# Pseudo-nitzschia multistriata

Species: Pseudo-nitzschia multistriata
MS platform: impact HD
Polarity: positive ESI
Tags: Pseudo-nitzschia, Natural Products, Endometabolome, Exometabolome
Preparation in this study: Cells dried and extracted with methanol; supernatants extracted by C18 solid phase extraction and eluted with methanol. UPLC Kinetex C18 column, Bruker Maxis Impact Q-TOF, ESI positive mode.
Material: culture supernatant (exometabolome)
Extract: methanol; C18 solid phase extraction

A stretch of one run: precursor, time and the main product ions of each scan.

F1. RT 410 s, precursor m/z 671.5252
#m/z|intensité
137.023|1
181.054|2
209.054|1
211.071|1
223.070|1
224.070|1
235.077|1
255.105|1
269.115|1
311.131|1
311.278|2
355.160|1
371.157|1
399.188|1
559.401|1
667.553|1
668.348|1
668.553|7
669.326|1
669.405|1
669.533|2
671.524|100

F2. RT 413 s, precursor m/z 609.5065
#m/z|intensité
124.049|2
133.055|1
137.021|2
179.073|1
191.039|2
193.057|2
209.049|3
237.087|2
239.073|2
243.096|5
267.107|2
293.085|2
295.149|2
323.128|3
329.153|2
333.157|1
579.922|2
606.507|2
607.331|2
607.489|3
607.524|3
609.506|100

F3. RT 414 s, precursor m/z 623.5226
#m/z|intensité
123.004|2
181.056|2
197.050|2
209.055|2
269.916|2
323.134|2
331.936|3
349.952|2
391.966|2
393.961|7
413.968|5
415.967|5
455.980|8
457.973|2
475.988|6
477.987|13
540.001|37
541.007|5
558.020|9
621.422|6
621.510|10
623.523|100

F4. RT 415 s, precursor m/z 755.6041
#m/z|intensité
283.246|2
284.251|1
755.605|100

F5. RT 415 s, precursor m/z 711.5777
#m/z|intensité
137.021|2
193.056|1
197.048|2
221.091|2
253.095|1
279.104|1
283.246|1
409.200|1
495.258|4
496.263|2
551.323|3
553.338|1
607.385|4
608.397|2
663.446|2
687.470|2
708.509|1
708.569|1
709.368|2
709.483|2
709.568|6
711.577|100

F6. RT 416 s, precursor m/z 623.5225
#m/z|intensité
123.005|3
197.052|4
269.916|4
289.921|3
295.133|3
331.942|12
351.950|3
353.943|3
393.963|10
413.963|5
415.967|8
455.982|6
457.972|3
475.988|7
477.982|16
540.002|43
541.011|5
558.015|15
602.024|3
621.407|6
621.507|10
623.523|100

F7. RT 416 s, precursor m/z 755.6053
#m/z|intensité
137.022|1
209.054|1
283.246|1
284.251|1
285.255|1
752.629|1
753.493|1
753.621|1
755.605|100

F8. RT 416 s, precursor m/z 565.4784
#m/z|intensité
123.005|1
193.058|1
195.071|1
197.053|1
237.090|2
249.084|1
251.104|1
267.100|1
271.102|1
281.280|1
282.263|2
293.116|1
299.292|2
308.099|1
310.294|3
323.132|1
537.295|1
562.392|1
562.572|1
563.316|1
563.400|1
565.478|100

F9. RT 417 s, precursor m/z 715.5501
#m/z|intensité
95.044|1
123.005|1
123.043|1
137.022|1
181.053|1
209.053|1
237.084|1
251.108|1
277.122|1
291.142|1
295.138|1
311.134|1
329.142|1
398.218|1
463.261|4
464.268|1
657.598|1
711.581|1
712.579|10
713.415|1
713.586|7
715.551|100

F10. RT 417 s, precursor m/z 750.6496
#m/z|intensité
85.056|3
88.068|16
89.071|4
99.074|2
121.062|3
133.047|2
181.053|2
211.069|4
221.093|2
237.085|3
255.214|13
256.213|2
283.246|100
284.250|25
285.248|2
311.278|6
351.173|3
369.170|2
395.186|3
551.322|4
607.389|3
750.653|8

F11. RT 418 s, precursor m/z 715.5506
#m/z|intensité
113.023|1
123.004|3
123.042|1
181.057|1
195.068|1
209.052|1
223.071|1
253.083|1
341.148|1
353.183|1
369.147|1
381.180|1
463.263|3
464.257|1
655.594|1
686.799|1
711.581|1
712.581|13
713.370|1
713.586|7
713.651|1
715.551|100

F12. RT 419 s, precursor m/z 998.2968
#m/z|intensité
167.026|9
223.039|22
239.071|10
284.992|16
299.046|38
300.047|9
301.043|7
355.057|100
356.057|32
357.058|16
359.016|44
360.016|17
361.014|10
371.090|49
372.092|17
373.073|15
374.070|7
429.081|33
430.081|13
431.077|8
445.114|19
446.113|8

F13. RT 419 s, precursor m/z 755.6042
#m/z|intensité
94.022|9
195.073|9
196.075|4
223.074|7
237.088|6
253.121|3
255.100|4
265.092|4
279.143|3
283.134|4
323.123|3
351.166|4
385.173|4
395.195|4
397.183|4
399.185|3
409.173|4
551.342|3
753.495|9
753.586|11
753.650|4
755.607|100

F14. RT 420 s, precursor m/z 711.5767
#m/z|intensité
177.064|1
181.054|1
197.055|1
209.055|1
255.104|1
283.246|1
284.250|1
285.248|1
295.102|1
309.117|1
337.154|1
397.159|1
399.191|1
495.257|1
551.324|1
607.392|1
608.392|1
663.458|1
687.477|1
709.505|1
709.567|1
711.577|100

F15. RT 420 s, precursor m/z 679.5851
#m/z|intensité
117.053|2
181.053|1
329.148|1
377.179|1
439.196|4
440.204|1
447.284|2
495.262|16
496.262|4
505.332|2
551.327|10
552.328|4
563.370|2
607.388|11
608.395|6
621.415|1
663.451|7
664.457|2
677.358|3
677.480|3
677.570|2
679.585|100

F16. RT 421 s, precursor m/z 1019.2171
#m/z|intensité
99.038|11
117.053|10
157.090|8
175.103|13
186.097|6
206.115|6
215.142|7
302.196|6
389.243|6
447.281|6
505.336|8
563.380|11
621.429|11
679.463|14
737.505|10
738.507|6
795.539|11
796.543|6
853.595|8
911.642|10
969.664|6
1019.219|100

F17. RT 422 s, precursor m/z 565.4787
#m/z|intensité
123.002|1
139.036|1
197.051|1
199.068|11
200.072|1
209.056|1
253.085|1
263.142|1
281.277|1
310.295|1
563.378|1
565.478|100

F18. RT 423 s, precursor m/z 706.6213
#m/z|intensité
89.015|2
133.052|2
255.211|12
256.217|3
283.246|100
284.250|24
285.255|2
607.386|3
706.616|6

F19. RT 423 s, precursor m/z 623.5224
#m/z|intensité
209.053|3
269.914|2
295.097|3
311.129|3
331.942|6
351.949|3
353.939|3
393.959|5
413.967|7
415.961|6
455.977|5
457.977|5
475.988|8
476.988|3
477.982|12
540.004|42
541.012|4
558.013|10
559.019|3
621.416|6
621.508|11
623.522|100

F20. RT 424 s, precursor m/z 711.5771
#m/z|intensité
237.087|1
495.262|1
663.457|1
687.480|1
709.478|1
709.569|1
711.577|100

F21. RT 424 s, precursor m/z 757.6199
#m/z|intensité
137.024|1
181.057|1
197.052|1
209.053|1
237.089|1
251.103|1
269.120|1
309.152|1
323.128|1
339.122|1
341.142|1
349.185|1
381.185|1
427.220|1
754.551|1
754.604|1
755.048|1
755.627|2
757.620|100

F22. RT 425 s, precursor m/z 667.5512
#m/z|intensité
123.006|3
137.024|2
181.055|2
209.055|2
237.086|2
323.138|2
341.139|2
349.190|2
419.229|3
439.196|2
440.196|2
495.262|5
496.265|11
497.265|3
552.331|6
553.333|2
608.388|2
665.317|2
665.349|2
665.449|7
665.539|15
667.550|100

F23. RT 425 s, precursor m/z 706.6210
#m/z|intensité
181.053|4
197.050|6
251.109|4
253.117|4
255.212|10
267.099|4
283.246|100
284.251|17
311.278|4
313.180|6
329.141|4
335.135|4
353.174|6
367.168|4
377.179|4
397.178|6
495.263|11
551.320|19
607.392|17
663.454|12
703.411|6
703.537|9

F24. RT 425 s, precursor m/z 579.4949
#m/z|intensité
102.088|2
123.005|3
123.042|2
179.040|2
181.055|2
193.056|3
198.055|1
205.061|2
223.074|2
235.107|2
237.085|3
265.086|2
267.097|1
305.130|2
311.129|2
325.151|3
409.213|1
576.402|2
577.291|2
577.389|3
577.480|11
579.494|100

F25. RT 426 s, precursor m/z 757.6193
#m/z|intensité
209.053|1
307.135|1
754.550|2
755.606|2
757.620|100

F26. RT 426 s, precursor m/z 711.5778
#m/z|intensité
97.023|3
181.058|2
193.061|2
209.055|2
237.086|4
238.090|2
251.102|3
293.066|2
295.133|2
311.129|3
351.152|2
421.215|3
463.290|3
495.270|5
551.321|4
552.327|3
607.389|3
663.456|2
708.509|2
709.482|4
709.568|6
711.575|100

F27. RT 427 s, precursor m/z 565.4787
#m/z|intensité
115.035|4
137.023|4
193.058|9
209.056|11
221.090|3
235.105|3
237.085|4
265.087|6
271.168|4
279.104|5
279.146|3
282.261|7
291.140|3
299.288|7
309.149|4
310.294|11
321.161|4
327.207|5
562.388|4
563.274|4
563.387|8
565.477|100

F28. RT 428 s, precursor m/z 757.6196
#m/z|intensité
755.049|1
755.593|1
757.620|100

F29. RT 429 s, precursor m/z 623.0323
#m/z|intensité
123.005|5
137.022|4
197.053|5
283.097|4
307.138|5
323.132|4
353.945|4
393.960|7
413.959|4
415.953|4
455.975|5
457.978|4
475.991|4
477.987|13
540.004|43
541.000|4
558.012|8
619.445|4
621.326|4
621.417|8
621.519|10
623.030|100

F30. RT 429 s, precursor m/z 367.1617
#m/z|intensité
123.003|100
124.051|28
164.049|40
165.021|48
177.063|39
179.040|74
181.055|45
183.036|49
193.057|60
195.073|46
211.038|26
221.138|28
235.111|26
237.088|84
238.095|26
251.106|33
307.102|32
309.123|47
349.150|29
365.182|41
367.164|35

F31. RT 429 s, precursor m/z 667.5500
#m/z|intensité
283.249|1
284.247|1
496.263|1
665.543|1
667.549|100

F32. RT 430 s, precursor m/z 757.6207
#m/z|intensité
754.561|1
755.593|1
757.619|100

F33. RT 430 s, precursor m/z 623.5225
#m/z|intensité
123.003|1
123.044|1
197.051|1
209.055|1
267.103|1
331.941|1
351.948|1
393.961|2
413.968|2
415.963|2
455.980|3
457.969|1
475.990|2
477.986|5
478.973|1
540.003|12
541.012|1
558.017|4
621.421|2
621.517|1
621.917|1
623.522|100

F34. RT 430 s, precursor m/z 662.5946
#m/z|intensité
255.213|15
283.246|100
284.250|21
285.253|2
439.199|5
495.262|16
496.263|6
551.327|12
552.326|4
607.390|5
608.395|2

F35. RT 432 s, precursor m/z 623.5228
#m/z|intensité
195.071|1
289.928|1
323.134|1
331.942|1
393.959|2
413.966|1
415.964|1
455.973|1
475.986|2
477.984|3
540.004|9
541.003|1
558.014|3
621.533|1
623.523|100

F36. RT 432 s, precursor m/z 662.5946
#m/z|intensité
109.062|2
197.052|3
237.087|3
255.211|15
256.213|5
279.140|2
283.245|100
284.250|23
311.135|2
311.274|2
383.132|3
439.194|12
440.201|4
495.262|37
496.268|10
551.326|24
552.327|9
607.391|13
608.399|4
659.492|3
660.492|2
662.591|3

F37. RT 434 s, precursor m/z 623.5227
#m/z|intensité
177.063|1
204.945|1
247.910|1
269.919|1
287.934|1
289.925|1
331.940|2
351.947|1
393.962|2
395.955|1
413.970|3
415.965|3
455.981|2
457.981|1
475.987|3
477.981|6
540.004|20
541.002|2
558.015|6
621.421|2
621.512|3
623.523|100

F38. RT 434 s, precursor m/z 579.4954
#m/z|intensité
123.002|2
165.059|2
179.079|2
193.057|1
209.056|2
235.112|2
251.106|2
263.105|1
277.117|1
277.160|1
285.115|1
295.136|1
323.131|2
327.195|1
329.136|1
333.151|1
390.194|1
467.204|2
577.287|1
577.382|3
577.477|5
579.496|100

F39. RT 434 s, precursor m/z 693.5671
#m/z|intensité
179.039|2
179.077|1
183.037|1
197.052|2
209.053|1
217.080|1
253.119|1
295.134|1
310.267|1
321.120|1
323.131|1
329.150|1
335.174|1
351.167|1
379.202|1
405.243|1
607.391|1
633.542|1
690.523|2
691.514|1
691.588|1
693.565|100

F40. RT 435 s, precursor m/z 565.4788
#m/z|intensité
123.005|1
179.039|1
181.052|1
193.062|1
195.071|3
209.051|1
225.046|1
235.111|2
249.128|1
251.105|1
281.281|3
282.259|2
293.117|1
310.293|4
321.190|1
327.321|2
479.250|1
562.343|1
562.414|1
563.316|2
563.378|1
565.479|100

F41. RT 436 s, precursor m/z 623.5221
#m/z|intensité
237.092|1
248.959|2
331.940|3
351.949|1
352.932|3
353.944|2
371.231|1
373.950|2
393.961|3
413.968|2
415.966|2
455.979|3
457.972|2
475.990|5
477.984|7
540.003|16
541.006|3
558.013|6
621.299|1
621.427|2
621.514|3
623.523|100

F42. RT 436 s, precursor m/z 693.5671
#m/z|intensité
123.043|1
144.013|1
181.054|1
197.052|1
235.109|1
237.088|3
253.077|1
277.117|1
283.105|1
289.124|1
309.154|1
329.139|2
335.174|1
351.159|1
437.204|1
551.327|1
608.383|1
633.552|1
690.527|2
690.572|1
691.510|2
693.566|100

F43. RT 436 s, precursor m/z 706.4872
#m/z|intensité
117.053|11
175.104|13
186.096|12
371.233|10
380.236|10
389.237|12
409.259|24
438.278|25
447.289|22
467.305|12
496.321|13
496.830|14
505.329|12
551.328|15
554.373|13
563.377|16
607.394|20
621.431|14
663.458|13
664.465|11
679.459|15
706.488|100

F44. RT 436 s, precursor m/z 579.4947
#m/z|intensité
74.050|2
108.042|2
165.022|3
177.058|2
181.026|2
221.091|4
223.067|2
237.090|3
249.090|2
251.103|2
279.102|2
295.133|2
309.155|2
323.131|4
335.170|3
391.193|2
423.211|2
577.327|3
577.389|4
577.415|5
577.474|3
579.495|100

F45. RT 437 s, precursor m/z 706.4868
#m/z|intensité
117.052|13
157.073|10
175.103|11
215.120|10
233.151|10
351.215|9
380.238|11
389.243|14
409.260|12
409.756|9
438.281|18
447.291|8
467.307|15
467.805|12
496.326|10
506.337|8
525.344|13
554.369|12
563.375|13
621.418|9
679.463|17
706.487|100

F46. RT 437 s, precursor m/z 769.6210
#m/z|intensité
108.041|4
123.006|2
137.022|2
181.052|1
193.059|2
197.057|2
209.057|1
211.070|1
237.087|1
269.228|1
295.130|1
298.266|1
307.137|1
325.151|1
426.210|1
455.215|1
685.428|4
686.443|3
766.437|1
767.423|2
767.596|2
769.622|100

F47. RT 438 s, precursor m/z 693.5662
#m/z|intensité
123.008|2
195.074|1
237.089|1
255.102|3
267.097|1
307.170|1
323.131|2
325.156|1
329.142|1
337.105|1
337.146|1
341.145|2
343.167|1
349.184|1
409.211|1
421.212|1
458.206|1
633.543|2
691.426|1
691.463|2
691.506|1
693.566|100

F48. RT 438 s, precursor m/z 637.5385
#m/z|intensité
123.004|1
137.022|3
139.005|2
175.005|1
181.054|2
193.059|2
209.052|3
211.072|1
223.072|2
279.102|1
295.138|2
307.180|1
323.139|1
325.145|1
329.143|2
351.158|1
353.145|1
605.508|1
635.381|2
635.461|1
635.526|9
637.539|100

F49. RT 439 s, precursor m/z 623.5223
#m/z|intensité
477.985|1
540.004|1
558.015|1
623.522|100

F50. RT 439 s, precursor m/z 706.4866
#m/z|intensité
117.052|7
237.088|4
313.185|5
351.214|5
371.233|4
380.234|8
389.238|11
409.261|10
438.284|11
438.785|5
447.281|12
467.301|9
496.323|10
525.349|9
525.847|5
551.326|5
563.371|6
621.420|6
663.462|5
679.461|6
680.465|4
706.487|100

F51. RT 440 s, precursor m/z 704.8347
#m/z|intensité
117.053|59
157.088|32
175.103|45
186.096|44
233.150|30
313.183|32
351.210|38
380.238|49
389.240|35
400.247|27
409.256|64
438.280|60
438.784|61
447.285|100
467.305|37
467.814|30
496.328|34
505.325|63
525.342|34
563.375|68
621.421|72
679.466|76

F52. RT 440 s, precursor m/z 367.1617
#m/z|intensité
99.002|40
123.005|84
137.021|40
151.004|38
163.045|79
179.042|70
181.055|43
209.050|100
221.092|34
237.088|96
251.105|53
281.120|41
309.157|41
311.165|45
365.146|57

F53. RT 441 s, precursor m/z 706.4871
#m/z|intensité
117.053|6
175.105|6
186.096|5
313.183|6
380.236|8
389.244|8
409.260|14
409.760|5
438.281|8
438.782|4
447.286|9
467.301|8
467.803|6
496.327|6
505.332|8
525.850|5
563.374|7
621.412|7
623.521|6
663.455|5
679.461|9
706.487|100

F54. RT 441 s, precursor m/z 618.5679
#m/z|intensité
197.052|3
255.213|14
283.246|100
284.249|24
285.255|2
311.280|8
393.963|5
415.961|3
455.978|3
475.987|2
477.988|6
540.002|13
558.008|6

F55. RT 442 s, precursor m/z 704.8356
#m/z|intensité
115.036|43
117.053|61
175.104|42
186.097|42
313.182|41
351.211|50
389.241|53
409.258|78
438.279|50
438.782|73
447.284|85
448.288|51
467.301|71
467.803|44
496.329|100
505.335|61
525.346|48
554.370|44
554.874|40
563.374|45
621.420|46
679.462|95

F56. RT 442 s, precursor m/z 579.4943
#m/z|intensité
108.038|1
123.006|1
137.025|1
141.053|1
163.043|1
165.024|1
165.058|1
181.059|1
197.053|1
221.093|1
237.085|1
249.125|1
251.104|1
279.100|1
295.102|1
323.127|1
329.150|1
577.383|1
579.495|100

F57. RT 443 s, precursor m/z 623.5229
#m/z|intensité
393.962|1
415.961|1
475.991|1
477.984|1
540.002|4
541.005|1
558.017|1
623.522|100

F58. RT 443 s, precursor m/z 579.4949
#m/z|intensité
102.086|1
137.025|1
195.096|1
237.084|1
295.138|1
307.135|1
577.396|1
579.495|100

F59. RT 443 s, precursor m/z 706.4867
#m/z|intensité
117.053|5
157.072|3
175.104|6
186.095|6
351.214|4
380.233|6
389.242|7
409.259|6
438.281|10
438.784|4
447.283|6
467.305|6
496.324|8
496.829|4
505.333|7
525.347|3
525.846|4
563.375|5
621.415|5
663.456|4
679.464|5
706.487|100

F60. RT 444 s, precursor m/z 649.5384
#m/z|intensité
83.013|1
123.004|1
181.055|1
197.053|1
209.054|1
237.089|1
239.068|1
253.078|1
271.099|1
283.095|1
291.213|1
293.120|1
307.173|1
311.136|1
313.142|1
327.168|1
329.149|1
379.241|1
647.420|1
647.455|1
647.523|2
649.539|100
